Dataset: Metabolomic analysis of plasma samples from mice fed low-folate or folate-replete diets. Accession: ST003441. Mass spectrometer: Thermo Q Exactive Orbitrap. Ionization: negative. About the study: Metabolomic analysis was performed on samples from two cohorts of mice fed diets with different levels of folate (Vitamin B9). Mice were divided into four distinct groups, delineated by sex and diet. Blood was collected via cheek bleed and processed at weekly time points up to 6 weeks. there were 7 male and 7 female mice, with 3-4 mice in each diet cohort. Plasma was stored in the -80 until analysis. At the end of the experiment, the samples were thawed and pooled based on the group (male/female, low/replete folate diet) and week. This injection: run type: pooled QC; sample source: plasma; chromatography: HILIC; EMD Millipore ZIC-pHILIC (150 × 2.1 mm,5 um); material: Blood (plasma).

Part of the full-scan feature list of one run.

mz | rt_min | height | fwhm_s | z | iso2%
85.030 | 12.43 | 1.9e5 | 12 | - | -
87.009 | 12.43 | 1.7e5 | 12 | - | -
191.020 | 12.45 | 1.9e7 | 9 | 1 | 1
111.009 | 12.45 | 1.6e6 | 9 | 1 | -
129.020 | 12.45 | 4.6e5 | 11 | 1 | -
254.982 | 12.48 | 5.7e5 | 14 | 1 | 5
94.981 | 12.50 | 4.2e6 | 6 | - | -
154.948 | 12.52 | 2.0e6 | 7 | - | -
91.022 | 12.56 | 4.6e5 | 12 | - | -
175.025 | 12.56 | 1.5e5 | 12 | - | -
139.007 | 12.62 | 3.9e5 | 49 | 1 | 5
94.981 | 12.64 | 4.1e6 | 12 | - | -
131.083 | 12.64 | 3.4e5 | 19 | 1 | -
174.955 | 12.66 | 3.4e5 | 55 | - | -
94.981 | 12.70 | 4.0e6 | 6 | - | -
172.958 | 12.72 | 4.6e6 | 20 | - | -
154.948 | 12.72 | 2.4e6 | 13 | - | -
89.025 | 12.72 | 3.5e5 | 51 | - | -
234.922 | 12.72 | 1.5e5 | 47 | - | -
76.970 | 12.78 | 5.0e5 | 175 | - | -
208.935 | 12.80 | 1.6e5 | 44 | - | -
172.958 | 12.84 | 4.8e6 | 17 | - | -
154.948 | 12.84 | 2.4e6 | 30 | - | -
232.925 | 12.84 | 1.5e6 | 50 | - | -
292.892 | 12.84 | 5.4e5 | 49 | - | -
310.903 | 12.84 | 3.1e5 | 48 | - | -
155.947 | 12.84 | 2.5e5 | 60 | - | -
173.958 | 12.92 | 5.1e5 | 57 | - | -
115.077 | 12.94 | 2.4e5 | 8 | - | -
233.925 | 13.00 | 2.2e5 | 48 | - | -
94.981 | 13.04 | 4.0e6 | 10 | - | -
166.055 | 13.04 | 1.4e6 | 99 | - | -
194.940 | 13.17 | 1.6e5 | 280 | - | -
94.981 | 13.19 | 4.0e6 | 11 | - | -
115.077 | 13.19 | 2.5e5 | 23 | - | -
143.108 | 13.21 | 3.1e5 | 10 | - | -
94.981 | 13.29 | 3.9e6 | 5 | - | -
123.902 | 13.35 | 2.3e5 | 13 | - | -
94.981 | 13.37 | 3.6e6 | 5 | - | -
172.958 | 13.43 | 2.5e6 | 5 | - | -
143.108 | 13.43 | 3.1e5 | 15 | - | -
240.871 | 13.43 | 2.2e5 | 13 | - | -
237.872 | 13.43 | 1.7e5 | 15 | - | -
238.871 | 13.43 | 1.4e5 | 16 | - | -
234.873 | 13.43 | 1.4e5 | 13 | - | -
115.077 | 13.49 | 2.4e5 | 10 | - | -
89.025 | 13.55 | 3.4e5 | 10 | 1 | -
94.981 | 13.57 | 3.5e6 | 7 | - | -
115.077 | 13.61 | 2.5e5 | 16 | - | -
91.022 | 13.63 | 5.0e5 | 88 | - | -
145.099 | 13.65 | 1.1e6 | 27 | 1 | -
313.187 | 13.65 | 2.4e5 | 17 | 1 | -
237.125 | 13.71 | 3.6e5 | 318 | 1 | -
89.025 | 13.87 | 3.3e5 | 29 | - | -
115.077 | 13.89 | 2.5e5 | 23 | - | -
121.030 | 13.95 | 3.1e5 | 17 | - | -
172.958 | 14.03 | 3.1e6 | 22 | - | -
154.948 | 14.06 | 1.6e6 | 51 | - | -
94.981 | 14.08 | 3.7e6 | 41 | - | -
172.958 | 14.16 | 3.3e6 | 14 | - | -
195.087 | 14.16 | 2.1e5 | 21 | 1 | -
173.105 | 14.18 | 1.6e6 | 22 | 1 | -
89.025 | 14.20 | 3.1e5 | 6 | - | -
131.083 | 14.22 | 4.0e5 | 22 | - | -
183.113 | 14.22 | 2.7e5 | 22 | - | -
121.030 | 14.26 | 3.0e5 | 11 | - | -
94.981 | 14.32 | 3.5e6 | 5 | - | -
172.958 | 14.56 | 3.6e6 | 17 | - | -
121.030 | 14.62 | 3.0e5 | 22 | - | -
115.077 | 14.70 | 2.6e5 | 47 | - | -
94.981 | 14.72 | 3.7e6 | 28 | - | -
166.055 | 14.82 | 1.4e6 | 162 | - | -
116.929 | 14.96 | 6.2e5 | 30 | - | -
89.025 | 14.98 | 3.3e5 | 42 | - | -
94.981 | 15.02 | 3.5e6 | 4 | - | -
195.906 | 15.02 | 2.5e5 | 116 | - | -
94.981 | 15.04 | 3.6e6 | 15 | - | -
80.965 | 15.04 | 2.3e5 | 149 | - | -
116.929 | 15.06 | 6.8e5 | 10 | - | -
194.906 | 15.10 | 1.6e6 | 123 | - | -
272.884 | 15.22 | 3.3e5 | 122 | - | -
94.981 | 15.24 | 3.6e6 | 13 | - | -
112.938 | 15.28 | 2.2e5 | 12 | - | -
172.958 | 15.32 | 3.7e6 | 46 | - | -
154.948 | 15.46 | 2.1e6 | 214 | - | -
94.981 | 15.55 | 3.7e6 | 19 | - | -
76.970 | 15.57 | 4.3e5 | 68 | - | -
172.958 | 15.59 | 4.1e6 | 17 | - | -
143.108 | 15.59 | 3.3e5 | 54 | - | -
121.030 | 15.59 | 3.2e5 | 62 | - | -
115.077 | 15.59 | 2.5e5 | 47 | - | -
94.981 | 15.67 | 3.4e6 | 5 | - | -
121.030 | 15.73 | 2.9e5 | 5 | - | -
170.997 | 15.75 | 3.0e5 | 198 | - | -
139.007 | 15.77 | 3.6e5 | 164 | - | -
238.892 | 15.79 | 7.7e5 | 19 | - | -
260.874 | 15.79 | 2.4e5 | 18 | - | -
406.904 | 15.81 | 3.2e5 | 118 | - | -
292.892 | 15.83 | 3.8e5 | 195 | - | -
121.030 | 15.83 | 2.8e5 | 7 | - | -
318.859 | 15.83 | 1.5e5 | 19 | - | -
91.022 | 15.93 | 4.5e5 | 6 | - | -
94.981 | 16.01 | 3.6e6 | 8 | - | -
91.022 | 16.01 | 4.2e5 | 5 | - | -
310.903 | 16.03 | 2.3e5 | 190 | - | -
115.077 | 16.23 | 2.5e5 | 18 | - | -
328.926 | 16.23 | 2.0e5 | 227 | 1 | -
172.958 | 16.25 | 4.3e6 | 39 | - | -
232.925 | 16.25 | 1.3e6 | 237 | - | -
94.981 | 16.27 | 3.6e6 | 6 | - | -
89.025 | 16.27 | 3.4e5 | 33 | - | -
94.981 | 16.35 | 3.5e6 | 17 | - | -
121.030 | 16.43 | 3.0e5 | 222 | - | -
115.077 | 16.43 | 2.7e5 | 35 | - | -
89.025 | 16.55 | 3.4e5 | 7 | - | -
156.944 | 16.57 | 2.3e5 | 319 | - | -
94.981 | 16.63 | 3.6e6 | 28 | - | -
76.970 | 16.67 | 4.3e5 | 149 | - | -
143.108 | 16.67 | 2.8e5 | 6 | - | -
233.925 | 16.83 | 2.0e5 | 231 | - | -
94.993 | 16.87 | 1.6e5 | 155 | - | -
89.025 | 16.98 | 3.2e5 | 17 | - | -
94.981 | 17.14 | 3.5e6 | 35 | - | -
115.077 | 17.16 | 2.4e5 | 33 | - | -
143.108 | 17.36 | 3.1e5 | 15 | - | -
162.961 | 17.38 | 5.1e5 | 67 | - | -
89.025 | 17.38 | 3.2e5 | 41 | - | -
143.108 | 17.46 | 3.2e5 | 7 | - | -
94.993 | 17.54 | 2.0e5 | 38 | - | -
172.958 | 17.56 | 3.0e6 | 12 | - | -
222.916 | 17.66 | 1.5e5 | 251 | - | -
94.981 | 17.68 | 3.3e6 | 44 | - | -
115.077 | 17.68 | 2.6e5 | 16 | - | -
162.961 | 17.70 | 6.2e5 | 13 | - | -
140.979 | 17.70 | 1.6e5 | 68 | - | -
204.914 | 17.70 | 1.4e5 | 216 | - | -
244.906 | 17.72 | 1.4e5 | 63 | - | -
100.986 | 17.74 | 3.0e5 | 34 | - | -
166.055 | 17.78 | 1.2e6 | 6 | - | -
162.961 | 17.80 | 1.1e6 | 6 | - | -
94.993 | 17.84 | 2.2e5 | 23 | - | -
143.108 | 17.86 | 3.3e5 | 15 | - | -
89.025 | 17.88 | 3.5e5 | 11 | 1 | -
143.108 | 17.92 | 3.6e5 | 12 | - | -
144.976 | 17.94 | 2.7e5 | 10 | - | -
80.965 | 17.96 | 2.4e5 | 117 | - | -
738.761 | 17.98 | 3.7e5 | 20 | - | -
685.780 | 17.98 | 3.3e5 | 23 | 1 | -
665.782 | 18.00 | 3.6e5 | 21 | 1 | -
789.409 | 18.00 | 2.4e5 | 17 | - | -
754.088 | 18.00 | 1.6e5 | 17 | - | -
873.384 | 18.00 | 1.5e5 | 17 | - | -
228.932 | 18.02 | 5.4e6 | 17 | 1 | -
122.968 | 18.02 | 4.8e6 | 17 | 1 | 1
188.940 | 18.02 | 3.0e6 | 15 | 1 | 1
100.986 | 18.02 | 2.8e6 | 23 | 1 | 1
140.978 | 18.02 | 2.7e6 | 19 | 1 | -
400.869 | 18.02 | 2.6e6 | 28 | - | -
334.897 | 18.02 | 2.2e6 | 28 | - | -
206.950 | 18.02 | 1.5e6 | 17 | 1 | 2
347.887 | 18.02 | 1.0e6 | 26 | 1 | -
824.730 | 18.02 | 9.7e5 | 23 | 1 | -
440.862 | 18.02 | 8.9e5 | 29 | - | -
612.800 | 18.02 | 8.5e5 | 26 | 1 | -
312.915 | 18.02 | 6.6e5 | 24 | 1 | -
718.765 | 18.02 | 5.8e5 | 23 | 1 | -
506.833 | 18.02 | 5.8e5 | 29 | - | -
546.825 | 18.02 | 3.7e5 | 26 | 1 | -
771.749 | 18.02 | 3.6e5 | 20 | 1 | -
144.976 | 18.02 | 3.6e5 | 6 | - | -
115.077 | 18.02 | 2.6e5 | 23 | - | -
877.714 | 18.02 | 2.2e5 | 18 | - | -
767.419 | 18.02 | 1.6e5 | 17 | - | -
162.960 | 18.04 | 6.9e6 | 17 | 1 | 1
294.904 | 18.04 | 1.9e6 | 24 | - | -
184.968 | 18.04 | 9.7e5 | 18 | 1 | -
268.925 | 18.04 | 7.8e5 | 23 | 1 | -
96.988 | 18.04 | 3.5e5 | 17 | - | -
802.741 | 18.04 | 2.0e5 | 18 | - | -
838.063 | 18.04 | 1.4e5 | 18 | - | -
166.958 | 18.06 | 7.3e5 | 15 | 1 | -
559.817 | 18.06 | 3.6e5 | 24 | 1 | -
844.729 | 18.06 | 2.6e5 | 20 | - | -
80.012 | 18.06 | 2.6e5 | 19 | - | -
860.053 | 18.06 | 2.0e5 | 14 | - | -
897.710 | 18.06 | 1.7e5 | 20 | 1 | -
930.695 | 18.08 | 4.9e5 | 23 | - | -
367.883 | 18.10 | 8.7e5 | 26 | 1 | -
791.745 | 18.10 | 3.5e5 | 20 | - | -
144.976 | 18.10 | 3.3e5 | 16 | - | -
579.813 | 18.10 | 2.6e5 | 23 | - | -
632.796 | 18.12 | 3.6e5 | 23 | - | -
115.077 | 18.12 | 2.6e5 | 48 | - | -
908.709 | 18.12 | 1.4e5 | 20 | - | -
80.965 | 18.14 | 2.4e5 | 14 | - | -
143.108 | 18.20 | 3.2e5 | 23 | - | -
80.965 | 18.32 | 2.1e5 | 58 | - | -
172.958 | 18.34 | 1.0e6 | 10 | - | -
318.923 | 18.34 | 1.8e5 | 13 | - | -
384.895 | 18.34 | 1.7e5 | 13 | - | -
416.843 | 18.36 | 3.1e5 | 18 | 1 | 8
212.959 | 18.36 | 1.9e5 | 17 | - | -
456.836 | 18.36 | 1.6e5 | 16 | - | -
146.987 | 18.36 | 1.6e5 | 21 | - | -
94.981 | 18.38 | 3.1e6 | 11 | - | -
310.879 | 18.44 | 3.7e5 | 34 | - | -
350.871 | 18.44 | 3.0e5 | 27 | 1 | -
94.981 | 18.46 | 3.3e6 | 7 | - | -
204.914 | 18.46 | 5.4e5 | 36 | - | -
244.906 | 18.46 | 4.7e5 | 36 | - | -
432.817 | 18.46 | 1.8e5 | 21 | - | -
178.935 | 18.46 | 1.7e5 | 35 | - | -
366.845 | 18.48 | 2.0e5 | 23 | - | -
138.942 | 18.48 | 1.9e5 | 29 | - | -
116.960 | 18.50 | 7.3e5 | 21 | - | -
72.970 | 18.50 | 2.3e5 | 19 | - | -
95.986 | 18.52 | 1.5e5 | 19 | - | -
260.880 | 18.54 | 2.9e5 | 24 | - | -
326.853 | 18.56 | 2.4e5 | 25 | 1 | 16
160.950 | 18.56 | 2.4e5 | 21 | - | -
94.981 | 18.58 | 3.1e6 | 8 | - | -
89.025 | 18.58 | 3.1e5 | 17 | - | -
220.888 | 18.60 | 3.6e5 | 22 | - | -
143.108 | 18.64 | 3.1e5 | 13 | - | -
166.055 | 18.68 | 1.2e6 | 60 | - | -
94.981 | 18.73 | 3.2e6 | 12 | - | -
143.108 | 18.79 | 2.8e5 | 8 | - | -
94.981 | 18.81 | 3.1e6 | 5 | - | -
166.055 | 18.85 | 1.2e6 | 46 | - | -
94.981 | 18.87 | 3.2e6 | 7 | - | -
89.025 | 18.97 | 3.1e5 | 13 | - | -
115.077 | 19.03 | 2.3e5 | 25 | - | -
94.981 | 19.09 | 3.3e6 | 15 | - | -
143.108 | 19.31 | 3.0e5 | 47 | - | -
80.965 | 19.31 | 1.9e5 | 8 | - | -
172.958 | 19.33 | 2.9e6 | 40 | - | -
94.981 | 19.39 | 3.3e6 | 25 | - | -
89.025 | 19.39 | 3.1e5 | 19 | - | -
115.077 | 19.45 | 2.2e5 | 10 | - | -
172.958 | 19.47 | 3.0e6 | 8 | - | -
80.965 | 19.47 | 2.0e5 | 10 | - | -
172.958 | 19.57 | 3.2e6 | 17 | - | -
154.948 | 19.57 | 1.5e6 | 63 | - | -
80.965 | 19.57 | 1.9e5 | 7 | - | -
94.981 | 19.59 | 3.2e6 | 12 | - | -
76.970 | 19.61 | 3.7e5 | 52 | - | -
115.077 | 19.61 | 2.2e5 | 11 | - | -
166.055 | 19.67 | 1.2e6 | 17 | - | -
94.981 | 19.75 | 3.1e6 | 4 | - | -
94.981 | 19.81 | 3.3e6 | 15 | - | -
172.958 | 19.81 | 3.1e6 | 5 | - | -
